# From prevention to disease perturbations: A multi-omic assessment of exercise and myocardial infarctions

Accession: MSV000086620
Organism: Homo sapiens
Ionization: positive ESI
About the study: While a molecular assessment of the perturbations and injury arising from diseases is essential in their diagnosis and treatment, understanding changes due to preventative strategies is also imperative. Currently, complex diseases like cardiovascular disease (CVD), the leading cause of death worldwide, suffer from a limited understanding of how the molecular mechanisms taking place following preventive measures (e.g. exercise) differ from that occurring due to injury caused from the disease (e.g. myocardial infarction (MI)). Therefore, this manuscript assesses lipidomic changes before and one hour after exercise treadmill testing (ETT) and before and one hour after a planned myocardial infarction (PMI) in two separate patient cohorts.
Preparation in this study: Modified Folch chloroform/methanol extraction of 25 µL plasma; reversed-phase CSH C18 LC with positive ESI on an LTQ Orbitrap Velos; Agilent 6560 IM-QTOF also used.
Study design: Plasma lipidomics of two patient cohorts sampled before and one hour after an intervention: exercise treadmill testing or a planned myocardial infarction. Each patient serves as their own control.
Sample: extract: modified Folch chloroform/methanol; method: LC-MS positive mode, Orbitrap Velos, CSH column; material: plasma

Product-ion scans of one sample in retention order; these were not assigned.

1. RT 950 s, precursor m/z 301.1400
85.078:52 91.125:77 126.105:62 157.081:60 169.088:93 175.107:34 185.155:38 191.099:139
199.027:90 218.789:131 226.992:37 228.189:58 240.063:676 241.027:430 241.893:93 244.258:75
245.166:474 251.259:69 255.251:93 257.174:156 261.323:44 265.231:137 269.115:171 282.319:336
283.211:999 284.110:228

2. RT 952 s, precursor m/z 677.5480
125.000:25 184.073:999 185.077:298 186.077:135

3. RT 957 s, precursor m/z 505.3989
135.106:50 234.278:78 235.080:52 253.055:31 277.313:58 283.105:43 305.044:54 329.312:93
333.713:39 341.359:80 349.357:41 355.663:82 356.387:54 365.230:67 371.163:47 375.407:32
389.221:58 393.475:47 405.398:59 407.226:32 420.711:65 423.147:37 432.341:36 444.303:47
445.235:102 447.860:107 462.984:70 469.345:81 471.898:60 473.375:94 475.695:118 486.568:223
487.489:558 488.392:52 497.012:999 497.848:35

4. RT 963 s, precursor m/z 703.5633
184.087:999 184.972:200 186.040:35 684.572:128 685.557:44

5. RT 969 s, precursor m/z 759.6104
104.107:80 146.981:27 184.073:999 185.077:75 464.185:35 487.314:42 521.267:65 522.267:46
523.260:188 540.474:184 541.475:62 558.402:34 574.418:28 575.413:84 576.408:172 576.488:97
664.464:101 665.473:25 741.499:36

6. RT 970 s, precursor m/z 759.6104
184.008:322 280.955:26 283.176:38 428.240:45 429.117:24 487.400:70 488.209:51 496.107:31
499.992:53 521.359:49 522.288:52 523.235:250 574.455:80 575.417:364 576.385:973 577.505:179
618.451:158 620.835:31 631.602:29 664.610:31 665.661:40 669.033:35 698.665:58 699.496:190
700.468:839 701.517:141 705.622:23 723.552:999 724.582:484 725.591:88 726.587:28 729.412:72
740.728:251 741.583:493 742.591:52 750.229:30

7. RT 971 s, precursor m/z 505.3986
127.155:41 174.181:86 193.118:37 227.086:34 233.199:47 249.937:25 251.766:46 296.243:37
307.205:27 309.265:25 312.067:53 329.313:105 350.406:30 403.163:53 405.166:29 411.186:52
421.447:38 429.197:36 433.186:30 445.307:199 446.243:78 447.326:153 449.205:40 459.676:59
463.155:52 464.510:94 469.482:169 475.907:32 483.222:61 486.564:264 487.463:999 488.257:206
495.900:31 496.829:795 497.473:142 500.920:29

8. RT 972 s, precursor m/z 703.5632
184.021:999 185.029:176 186.007:22 684.530:137 685.544:27

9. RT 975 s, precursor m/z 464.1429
147.066:72 149.045:105 149.061:57 171.017:28 184.069:43 236.237:52 243.017:36 322.951:31
341.017:187 342.016:130 343.015:999 359.028:85 360.029:54 361.026:437 431.086:200

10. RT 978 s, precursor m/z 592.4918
221.134:23 265.143:78 298.303:999 298.974:41 536.420:231 574.502:145

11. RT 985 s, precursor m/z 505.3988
235.175:33 279.214:68 308.251:60 311.322:78 314.169:40 319.293:47 329.358:33 332.206:47
355.243:35 361.299:56 371.201:67 379.314:31 392.463:37 402.315:32 407.308:48 419.018:36
421.334:66 423.220:46 443.678:54 445.380:205 446.260:83 447.330:148 449.395:37 461.504:50
476.213:35 477.492:40 486.535:236 487.392:416 488.355:215 490.416:81 491.029:64 493.821:59
496.785:999 497.486:189 499.442:57 505.399:428

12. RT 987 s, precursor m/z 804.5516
184.059:999 620.473:23 621.524:23 744.473:140 745.452:110

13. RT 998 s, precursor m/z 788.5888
184.041:999 381.442:48 450.334:42 489.160:44 502.338:517 513.206:48 524.238:152 526.343:106
547.349:90 551.592:45 560.198:68 577.731:86 578.542:53 603.885:60 604.685:57 605.503:265
608.580:156 617.642:59 647.556:282 648.613:43 673.877:44 677.372:65 704.535:99 728.815:108
729.465:785 730.492:848 745.647:72 749.559:45 752.575:464 753.536:214 754.592:159 756.558:49
758.483:62 759.613:58 770.732:168 771.648:509

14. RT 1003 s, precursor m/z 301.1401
85.051:80 95.092:60 96.119:98 118.938:49 129.169:61 140.981:140 157.178:97 159.051:57
163.053:96 167.134:117 171.036:314 172.152:44 173.181:56 177.186:225 185.211:93 189.129:363
192.949:64 199.155:104 205.050:102 215.047:105 226.974:423 231.092:180 240.108:539 241.090:53
243.089:111 243.770:76 245.021:633 255.301:326 259.281:205 260.101:76 272.340:246 273.309:296
282.190:253 283.224:999 284.182:77 291.773:82

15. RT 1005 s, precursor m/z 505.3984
123.066:28 126.102:25 174.119:41 206.999:28 222.220:21 240.252:31 265.171:99 266.060:24
271.225:26 277.210:41 281.150:28 292.309:26 322.255:20 349.191:30 354.766:28 355.907:23
357.668:36 361.394:23 379.302:22 403.382:29 419.877:29 429.272:62 443.782:22 445.404:129
446.267:37 447.199:107 461.245:36 464.115:23 474.443:46 482.820:36 487.426:656 488.320:105
496.819:999 497.471:41 499.002:48 499.935:21

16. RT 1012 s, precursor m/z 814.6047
123.028:30 146.982:406 184.073:692 260.053:33 301.052:32 323.874:32 389.749:34 445.895:40
455.172:29 470.874:35 472.960:36 485.465:33 609.491:147 631.469:999 657.454:33 755.463:128
790.958:35

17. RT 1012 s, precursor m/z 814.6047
184.157:23 631.463:148 755.430:999 756.623:281 782.671:21 796.665:34 814.596:65

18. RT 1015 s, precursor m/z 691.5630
125.000:34 184.073:999 185.077:255 186.077:103

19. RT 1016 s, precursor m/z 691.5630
184.078:999 185.020:212 186.039:29 672.566:133 673.576:38

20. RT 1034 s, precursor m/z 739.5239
184.026:216 555.587:43 597.490:75 598.497:386 678.533:99 679.484:999 680.494:345 681.503:42
721.616:50

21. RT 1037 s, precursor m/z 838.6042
183.970:32 236.209:26 478.273:29 500.419:95 502.290:56 503.513:28 524.401:53 573.490:22
582.297:34 651.864:24 652.608:35 653.580:428 655.546:99 710.789:28 719.386:30 753.450:20
769.618:30 775.563:123 778.469:999 779.438:200 780.578:981 786.704:54 791.327:61 802.579:163
803.704:36 804.601:42 806.705:65 807.451:25 820.686:96

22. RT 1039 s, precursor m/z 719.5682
184.034:999 595.469:277 701.525:187

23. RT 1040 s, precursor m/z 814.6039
125.000:47 146.982:36 184.073:999 236.896:20 500.312:37 502.328:117 503.332:39 524.315:60
600.510:24 631.532:60 796.567:43

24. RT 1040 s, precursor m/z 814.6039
184.065:361 482.448:41 500.372:141 502.349:435 503.427:131 504.487:153 505.394:75 524.373:112
525.378:47 526.405:43 532.705:41 544.374:66 552.291:148 558.519:50 599.563:53 603.568:64
627.623:91 628.712:149 629.586:990 631.384:242 662.307:55 663.112:39 673.062:496 673.723:870
674.504:272 734.485:127 754.676:103 755.544:999 756.619:770 771.469:79 772.473:41 778.568:165
779.672:91 782.740:117 784.701:58 796.668:273

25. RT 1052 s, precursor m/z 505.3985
162.808:37 188.114:33 207.991:53 245.207:31 263.254:60 264.207:51 265.270:90 266.331:175
273.341:35 285.323:46 319.293:40 335.236:66 337.210:33 349.188:96 355.012:42 378.117:45
393.158:43 412.437:31 419.108:31 419.767:69 420.721:49 431.301:43 440.922:56 443.717:66
445.273:127 446.201:147 447.261:116 448.399:70 449.505:40 459.396:36 469.417:38 483.694:45
486.503:138 487.517:433 488.428:228 497.044:999

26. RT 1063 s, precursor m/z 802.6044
95.984:22 124.979:21 129.128:21 146.981:165 155.811:23 184.073:999 185.077:106 186.077:42
250.275:21 286.738:26 321.727:23 375.729:25 422.005:26 444.218:58 445.224:42 449.012:24
489.226:26 502.328:51 504.293:33 553.826:29 560.366:25 586.371:25 597.482:47 616.000:26
619.463:346 619.528:247 634.884:24 683.462:31 698.619:23 799.333:22

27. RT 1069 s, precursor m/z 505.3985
138.151:38 203.190:44 221.230:29 239.177:46 248.291:186 249.273:122 263.281:34 266.250:29
267.230:52 283.102:46 285.215:61 293.038:30 309.236:53 330.367:41 341.147:59 349.132:70
370.762:29 386.273:57 393.128:36 403.429:94 412.270:31 422.394:37 437.703:29 445.087:205
446.314:131 447.296:148 459.423:85 469.265:76 473.548:38 474.864:36 476.103:47 486.387:147
487.469:460 488.394:211 496.782:999 497.418:95

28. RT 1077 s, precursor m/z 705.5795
184.076:999 185.039:217 186.085:36 686.561:114 687.650:52

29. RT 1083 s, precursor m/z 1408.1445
685.624:27 686.643:33 703.764:844 704.618:999 705.551:171 717.635:28 718.642:39 886.754:492
887.668:671 888.599:185 889.621:20

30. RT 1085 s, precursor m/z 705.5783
184.033:999 185.042:180 686.531:139 687.598:33
